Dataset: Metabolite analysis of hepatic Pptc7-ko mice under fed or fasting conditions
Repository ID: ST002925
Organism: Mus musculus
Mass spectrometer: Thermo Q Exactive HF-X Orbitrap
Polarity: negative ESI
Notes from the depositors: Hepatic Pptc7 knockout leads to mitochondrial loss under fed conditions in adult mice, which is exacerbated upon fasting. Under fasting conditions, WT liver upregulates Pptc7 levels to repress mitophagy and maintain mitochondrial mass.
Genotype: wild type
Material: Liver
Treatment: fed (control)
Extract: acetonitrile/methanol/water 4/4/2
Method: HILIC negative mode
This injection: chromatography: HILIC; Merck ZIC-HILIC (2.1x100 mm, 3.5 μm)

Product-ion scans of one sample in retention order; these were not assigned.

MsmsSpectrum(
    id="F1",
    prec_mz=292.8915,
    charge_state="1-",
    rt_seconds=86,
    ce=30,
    moz=np.array([232.9245,274.8810,292.8915]),
    rel_int=np.array([21,100,23])
)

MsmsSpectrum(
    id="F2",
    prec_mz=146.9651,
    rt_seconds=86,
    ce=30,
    moz=np.array([57.9745,61.9872]),
    rel_int=np.array([8,100])
)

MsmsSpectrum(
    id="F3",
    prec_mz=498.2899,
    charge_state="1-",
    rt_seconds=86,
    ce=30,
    moz=np.array([498.2895]),
    rel_int=np.array([100])
)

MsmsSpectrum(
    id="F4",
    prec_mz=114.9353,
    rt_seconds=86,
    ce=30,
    moz=np.array([114.8554,114.9353,114.9579,115.0391]),
    rel_int=np.array([1,100,1,1])
)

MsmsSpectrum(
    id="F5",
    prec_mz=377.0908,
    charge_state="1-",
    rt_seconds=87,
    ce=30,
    moz=np.array([61.9873,96.9591,124.0065,243.0179,244.0214,274.8810,277.8776,292.8917,295.8888,298.1166,314.8734,317.8697,360.1484]),
    rel_int=np.array([33,100,43,7,5,20,6,18,5,4,10,8,6])
)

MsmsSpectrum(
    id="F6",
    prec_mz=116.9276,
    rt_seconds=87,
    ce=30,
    moz=np.array([71.0491,99.9248,116.9277]),
    rel_int=np.array([3,11,100])
)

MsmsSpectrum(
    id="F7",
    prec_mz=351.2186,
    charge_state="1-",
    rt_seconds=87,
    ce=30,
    moz=np.array([61.9873,116.9275,176.9287,255.2327,269.2126,271.0607,273.1949,274.8809,292.8916,332.8455,351.2178]),
    rel_int=np.array([2,2,2,36,2,4,17,4,3,2,100])
)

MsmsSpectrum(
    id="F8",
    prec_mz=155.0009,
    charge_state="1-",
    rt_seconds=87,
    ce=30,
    moz=np.array([59.0127]),
    rel_int=np.array([100])
)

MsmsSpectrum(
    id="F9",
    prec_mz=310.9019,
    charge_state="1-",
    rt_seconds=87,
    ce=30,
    moz=np.array([274.8809,292.8915]),
    rel_int=np.array([100,53])
)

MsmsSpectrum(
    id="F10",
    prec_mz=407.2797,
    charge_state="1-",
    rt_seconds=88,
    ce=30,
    moz=np.array([325.1839,407.2804]),
    rel_int=np.array([1,100])
)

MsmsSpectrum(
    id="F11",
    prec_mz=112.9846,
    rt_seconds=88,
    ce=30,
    moz=np.array([68.9947,112.9844]),
    rel_int=np.array([100,7])
)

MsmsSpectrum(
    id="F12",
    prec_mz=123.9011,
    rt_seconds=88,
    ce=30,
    moz=np.array([79.9563,123.9011]),
    rel_int=np.array([1,100])
)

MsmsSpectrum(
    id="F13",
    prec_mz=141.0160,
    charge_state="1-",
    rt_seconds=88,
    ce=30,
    moz=np.array([59.0127,80.9641,141.0197]),
    rel_int=np.array([100,87,36])
)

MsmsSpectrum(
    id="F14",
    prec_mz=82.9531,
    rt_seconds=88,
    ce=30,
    moz=np.array([66.9581,82.9531]),
    rel_int=np.array([4,100])
)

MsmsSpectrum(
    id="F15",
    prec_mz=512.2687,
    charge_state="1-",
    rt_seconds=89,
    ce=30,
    moz=np.array([511.5184,512.2687]),
    rel_int=np.array([1,100])
)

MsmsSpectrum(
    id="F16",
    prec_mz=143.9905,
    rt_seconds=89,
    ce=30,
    moz=np.array([61.9873]),
    rel_int=np.array([100])
)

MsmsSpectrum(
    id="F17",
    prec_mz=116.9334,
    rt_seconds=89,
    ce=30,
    moz=np.array([71.0491,99.9248,116.9333]),
    rel_int=np.array([7,21,100])
)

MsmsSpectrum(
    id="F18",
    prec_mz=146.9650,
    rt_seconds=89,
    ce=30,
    moz=np.array([57.9745,61.9873]),
    rel_int=np.array([7,100])
)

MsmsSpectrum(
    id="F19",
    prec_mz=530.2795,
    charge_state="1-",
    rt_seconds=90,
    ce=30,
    moz=np.array([61.9872,87.0022,124.1494,144.1885,153.0870,231.9871,324.9468,419.7213,468.0800,530.2798]),
    rel_int=np.array([8,3,2,3,2,3,3,2,3,100])
)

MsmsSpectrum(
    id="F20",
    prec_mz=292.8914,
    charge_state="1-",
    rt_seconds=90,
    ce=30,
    moz=np.array([232.9244,274.8809,292.8914]),
    rel_int=np.array([20,100,23])
)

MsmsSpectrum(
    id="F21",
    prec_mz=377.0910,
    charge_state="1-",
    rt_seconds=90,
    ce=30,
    moz=np.array([61.9873,96.9591,97.9585,124.0065,243.0178,274.8806,277.8777,292.8913,295.8891,314.8723,317.8689,360.1483]),
    rel_int=np.array([24,100,4,36,6,16,4,12,4,7,6,5])
)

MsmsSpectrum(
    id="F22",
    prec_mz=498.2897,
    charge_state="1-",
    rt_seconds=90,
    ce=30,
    moz=np.array([497.5702,498.2897]),
    rel_int=np.array([1,100])
)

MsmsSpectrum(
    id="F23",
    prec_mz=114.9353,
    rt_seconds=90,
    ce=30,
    moz=np.array([97.9304,114.9353]),
    rel_int=np.array([1,100])
)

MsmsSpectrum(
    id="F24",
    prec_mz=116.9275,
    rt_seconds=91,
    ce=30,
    moz=np.array([71.0491,99.9248,116.9277]),
    rel_int=np.array([4,10,100])
)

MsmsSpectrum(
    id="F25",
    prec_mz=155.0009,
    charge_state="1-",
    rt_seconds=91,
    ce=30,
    moz=np.array([59.0127]),
    rel_int=np.array([100])
)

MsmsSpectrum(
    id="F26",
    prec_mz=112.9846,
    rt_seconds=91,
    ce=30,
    moz=np.array([68.9947,112.9845]),
    rel_int=np.array([100,8])
)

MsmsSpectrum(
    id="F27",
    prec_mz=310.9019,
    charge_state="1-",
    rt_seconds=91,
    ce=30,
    moz=np.array([274.8811,292.8917]),
    rel_int=np.array([100,58])
)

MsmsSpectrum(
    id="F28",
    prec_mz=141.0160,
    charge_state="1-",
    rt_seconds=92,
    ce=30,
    moz=np.array([59.0127,80.9641,85.8905,141.0198]),
    rel_int=np.array([100,49,4,42])
)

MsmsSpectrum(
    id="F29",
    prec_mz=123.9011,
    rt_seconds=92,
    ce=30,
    moz=np.array([79.9563,123.9010]),
    rel_int=np.array([1,100])
)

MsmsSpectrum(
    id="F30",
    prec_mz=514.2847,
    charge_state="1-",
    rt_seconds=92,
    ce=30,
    moz=np.array([61.9873,514.2845]),
    rel_int=np.array([5,100])
)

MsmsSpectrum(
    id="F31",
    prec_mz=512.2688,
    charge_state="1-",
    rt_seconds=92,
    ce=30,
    moz=np.array([512.2686]),
    rel_int=np.array([100])
)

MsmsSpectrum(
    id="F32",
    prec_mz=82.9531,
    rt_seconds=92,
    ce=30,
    moz=np.array([66.9581,82.9531]),
    rel_int=np.array([4,100])
)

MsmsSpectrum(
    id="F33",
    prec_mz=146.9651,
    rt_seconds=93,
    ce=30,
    moz=np.array([57.9746,61.9873]),
    rel_int=np.array([8,100])
)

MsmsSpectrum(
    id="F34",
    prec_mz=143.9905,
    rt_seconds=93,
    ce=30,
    moz=np.array([61.9873]),
    rel_int=np.array([100])
)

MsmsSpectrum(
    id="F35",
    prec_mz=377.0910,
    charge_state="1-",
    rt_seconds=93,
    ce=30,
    moz=np.array([61.9872,96.9590,97.9584,124.0064,226.8831,243.0174,274.8809,292.8916,314.8729,317.8695]),
    rel_int=np.array([29,100,5,22,4,6,29,24,7,7])
)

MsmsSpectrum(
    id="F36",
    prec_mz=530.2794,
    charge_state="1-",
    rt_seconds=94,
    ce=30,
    moz=np.array([61.9872,94.0775,98.0815,109.9395,200.1422,226.8776,300.0581,312.1814,483.9404,507.8737,510.3805,530.2798]),
    rel_int=np.array([7,3,3,3,3,10,6,4,3,4,4,100])
)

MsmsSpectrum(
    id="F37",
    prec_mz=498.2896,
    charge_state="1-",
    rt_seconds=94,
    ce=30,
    moz=np.array([498.2894]),
    rel_int=np.array([100])
)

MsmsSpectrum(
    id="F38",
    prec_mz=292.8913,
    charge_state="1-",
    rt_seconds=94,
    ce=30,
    moz=np.array([232.9243,274.8808,292.8913]),
    rel_int=np.array([20,100,22])
)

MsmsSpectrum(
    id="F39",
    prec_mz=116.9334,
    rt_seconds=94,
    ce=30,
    moz=np.array([71.0491,99.9247,116.9333]),
    rel_int=np.array([7,18,100])
)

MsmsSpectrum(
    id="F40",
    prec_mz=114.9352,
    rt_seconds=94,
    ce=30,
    moz=np.array([114.9353]),
    rel_int=np.array([100])
)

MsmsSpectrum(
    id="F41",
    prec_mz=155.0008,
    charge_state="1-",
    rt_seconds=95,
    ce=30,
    moz=np.array([59.0128]),
    rel_int=np.array([100])
)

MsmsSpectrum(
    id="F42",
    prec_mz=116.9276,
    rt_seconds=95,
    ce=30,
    moz=np.array([71.0493,99.9249,116.9277]),
    rel_int=np.array([3,11,100])
)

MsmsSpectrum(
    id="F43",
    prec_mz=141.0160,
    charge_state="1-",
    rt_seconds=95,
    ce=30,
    moz=np.array([59.0128,64.0584,76.8885,80.9642,93.0647,121.1090,141.0198]),
    rel_int=np.array([100,4,4,18,5,6,91])
)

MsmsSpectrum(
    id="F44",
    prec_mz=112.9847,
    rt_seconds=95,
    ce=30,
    moz=np.array([68.9947,112.9845]),
    rel_int=np.array([100,8])
)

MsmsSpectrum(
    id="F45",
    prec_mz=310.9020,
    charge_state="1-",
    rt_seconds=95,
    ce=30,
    moz=np.array([274.8807,292.8913]),
    rel_int=np.array([100,58])
)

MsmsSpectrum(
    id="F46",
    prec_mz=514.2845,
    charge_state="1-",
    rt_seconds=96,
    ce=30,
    moz=np.array([61.9873,514.2847]),
    rel_int=np.array([4,100])
)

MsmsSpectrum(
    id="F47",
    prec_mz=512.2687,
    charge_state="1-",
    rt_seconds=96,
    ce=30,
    moz=np.array([512.2688]),
    rel_int=np.array([100])
)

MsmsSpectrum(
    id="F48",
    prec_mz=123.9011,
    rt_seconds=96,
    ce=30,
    moz=np.array([79.9562,123.9010]),
    rel_int=np.array([1,100])
)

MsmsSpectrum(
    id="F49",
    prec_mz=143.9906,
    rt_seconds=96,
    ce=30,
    moz=np.array([61.9872]),
    rel_int=np.array([100])
)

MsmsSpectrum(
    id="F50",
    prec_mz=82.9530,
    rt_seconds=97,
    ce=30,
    moz=np.array([66.9581,82.9531]),
    rel_int=np.array([4,100])
)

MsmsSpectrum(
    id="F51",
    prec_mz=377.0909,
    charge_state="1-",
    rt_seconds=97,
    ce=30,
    moz=np.array([61.9872,96.9591,97.9584,124.0063,243.0179,244.0214,274.8806,292.8913,314.8733]),
    rel_int=np.array([31,100,5,7,6,4,34,30,4])
)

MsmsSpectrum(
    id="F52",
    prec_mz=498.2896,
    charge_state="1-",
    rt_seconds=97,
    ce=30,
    moz=np.array([497.5743,498.2896]),
    rel_int=np.array([1,100])
)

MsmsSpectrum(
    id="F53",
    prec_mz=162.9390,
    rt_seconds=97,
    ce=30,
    moz=np.array([61.9872,116.9198,118.9915]),
    rel_int=np.array([100,12,40])
)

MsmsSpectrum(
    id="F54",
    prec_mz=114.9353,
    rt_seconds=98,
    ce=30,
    moz=np.array([97.9303,114.9353]),
    rel_int=np.array([1,100])
)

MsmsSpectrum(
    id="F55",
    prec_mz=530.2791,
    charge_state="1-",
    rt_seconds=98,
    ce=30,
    moz=np.array([61.9872,72.0175,137.8654,233.7533,249.7631,530.2795]),
    rel_int=np.array([7,3,3,4,3,100])
)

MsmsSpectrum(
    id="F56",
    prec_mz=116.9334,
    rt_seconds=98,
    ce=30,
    moz=np.array([71.0492,99.9248,116.9333]),
    rel_int=np.array([9,21,100])
)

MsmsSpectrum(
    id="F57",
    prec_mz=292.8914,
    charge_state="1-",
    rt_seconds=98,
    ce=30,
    moz=np.array([232.9245,274.8810,292.8916]),
    rel_int=np.array([19,100,23])
)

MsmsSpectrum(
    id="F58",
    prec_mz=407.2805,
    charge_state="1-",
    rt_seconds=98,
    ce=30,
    moz=np.array([59.0127,61.9873,227.8178,254.9064,300.0362,325.1839,389.2561,407.2804]),
    rel_int=np.array([1,2,1,1,1,1,1,100])
)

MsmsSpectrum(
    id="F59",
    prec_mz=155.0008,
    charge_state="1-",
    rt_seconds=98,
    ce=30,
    moz=np.array([59.0127]),
    rel_int=np.array([100])
)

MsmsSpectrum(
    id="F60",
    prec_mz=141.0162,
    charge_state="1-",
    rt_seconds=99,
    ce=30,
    moz=np.array([59.0127,95.9336,141.0197]),
    rel_int=np.array([100,6,54])
)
